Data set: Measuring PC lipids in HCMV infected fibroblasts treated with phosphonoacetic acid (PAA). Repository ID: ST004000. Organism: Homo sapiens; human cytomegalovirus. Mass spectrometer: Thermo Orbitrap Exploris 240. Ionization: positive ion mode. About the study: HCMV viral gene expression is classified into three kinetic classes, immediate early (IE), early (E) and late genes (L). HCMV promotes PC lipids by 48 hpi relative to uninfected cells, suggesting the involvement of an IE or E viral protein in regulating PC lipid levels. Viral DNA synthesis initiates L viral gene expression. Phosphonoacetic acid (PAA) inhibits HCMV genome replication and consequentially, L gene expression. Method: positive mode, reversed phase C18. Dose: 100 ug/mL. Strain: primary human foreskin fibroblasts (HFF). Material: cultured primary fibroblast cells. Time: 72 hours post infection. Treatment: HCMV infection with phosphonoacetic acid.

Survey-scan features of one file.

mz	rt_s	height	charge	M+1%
1087.0361	852	2.2e5	1	60
252.2069	852	6.6e4	-	-
217.1070	852	6.3e4	-	-
1073.0208	853	1.8e5	1	86
882.8063	853	1.8e5	1	68
1042.9736	854	1.9e5	1	95
467.3824	854	7.4e4	-	-
207.1856	854	7.0e4	-	-
589.1902	854	6.0e4	-	-
1128.0712	855	8.6e4	-	-
614.4835	855	7.2e4	-	-
862.6465	855	6.4e4	-	-
1314.8644	856	1.1e5	2	144
520.4359	856	9.2e4	-	-
468.0051	856	8.2e4	-	-
244.2270	856	7.5e4	-	-
832.7900	857	1.3e5	1	47
1085.0215	857	8.5e4	1	85
685.4354	857	7.4e4	-	-
695.7214	857	6.2e4	-	-
794.7745	858	1.6e5	1	74
712.4868	858	8.4e4	-	-
1127.0669	858	8.2e4	-	-
762.2187	858	8.1e4	-	-
878.8688	858	7.9e4	-	-
531.4621	859	9.1e4	-	-
575.1751	859	8.3e4	-	-
778.5539	860	1.0e5	-	-
626.2820	860	8.0e4	-	-
691.4051	860	7.2e4	-	-
804.6043	862	6.9e4	-	-
1352.3719	863	2.2e5	1	59
858.8066	863	1.9e5	1	60
1352.8724	863	1.7e5	-	-
1351.3717	863	8.5e4	-	-
498.2433	863	6.9e4	-	-
311.2945	863	6.4e4	-	-
517.4464	864	9.5e4	-	-
485.4675	864	7.8e4	-	-
738.5496	866	9.6e4	-	-
224.2009	866	6.4e4	-	-
209.0809	867	8.1e4	-	-
438.3788	867	7.3e4	-	-
815.5853	867	6.1e4	-	-
1281.0521	868	2.7e5	1	101
992.9574	868	1.9e5	1	66
530.4201	868	1.0e5	-	-
221.1172	868	9.3e4	-	-
471.4517	868	6.1e4	-	-
824.8217	869	6.7e5	1	54
866.8685	869	6.1e5	1	60
782.7747	869	5.7e5	1	59
838.8372	869	5.1e5	1	63
787.7303	869	4.1e5	1	67
884.8219	869	1.5e5	1	70
1365.1456	869	1.2e5	1	117
707.4907	869	9.1e4	-	-
1077.0510	869	8.3e4	-	-
680.7026	869	8.0e4	-	-
443.2195	869	6.8e4	-	-
225.1961	870	6.2e5	-	-
850.8372	870	5.2e5	1	80
813.7453	870	3.1e5	1	72
878.8687	870	2.0e5	-	-
562.4464	870	1.0e5	-	-
238.1025	870	8.8e4	-	-
610.6245	870	7.9e4	-	-
230.2114	870	7.7e4	-	-
251.1642	870	7.0e4	-	-
574.4463	870	6.0e4	-	-
892.8843	870	3.9e5	1	86
864.8530	870	3.3e5	1	72
879.8720	870	1.9e5	-	-
1061.0217	870	1.5e5	1	66
1103.0674	870	1.5e5	1	85
835.8061	870	1.3e5	-	-
1389.3816	870	1.3e5	-	-
1089.0518	870	1.1e5	-	-
1075.0368	870	8.5e4	-	-
258.2701	870	6.5e4	-	-
1018.9737	871	3.5e5	1	69
338.2842	871	1.5e5	-	-
274.2740	871	1.1e5	-	-
712.4861	871	7.0e4	-	-
1044.9894	872	2.1e5	1	101
1087.0362	872	1.2e5	-	-
1129.0822	872	1.1e5	1	105
431.2375	872	8.0e4	-	-
312.3261	873	1.1e5	-	-
611.1847	873	9.5e4	-	-
658.5098	873	8.0e4	-	-
561.1597	873	6.1e4	-	-
1115.0670	874	1.1e5	-	-
668.6934	874	6.0e4	-	-
834.8062	875	1.5e5	-	-
1071.0056	875	1.0e5	1	64
236.1726	875	8.7e4	-	-
544.1377	875	6.4e4	-	-
394.3464	875	6.4e4	-	-
779.5923	876	7.4e4	-	-
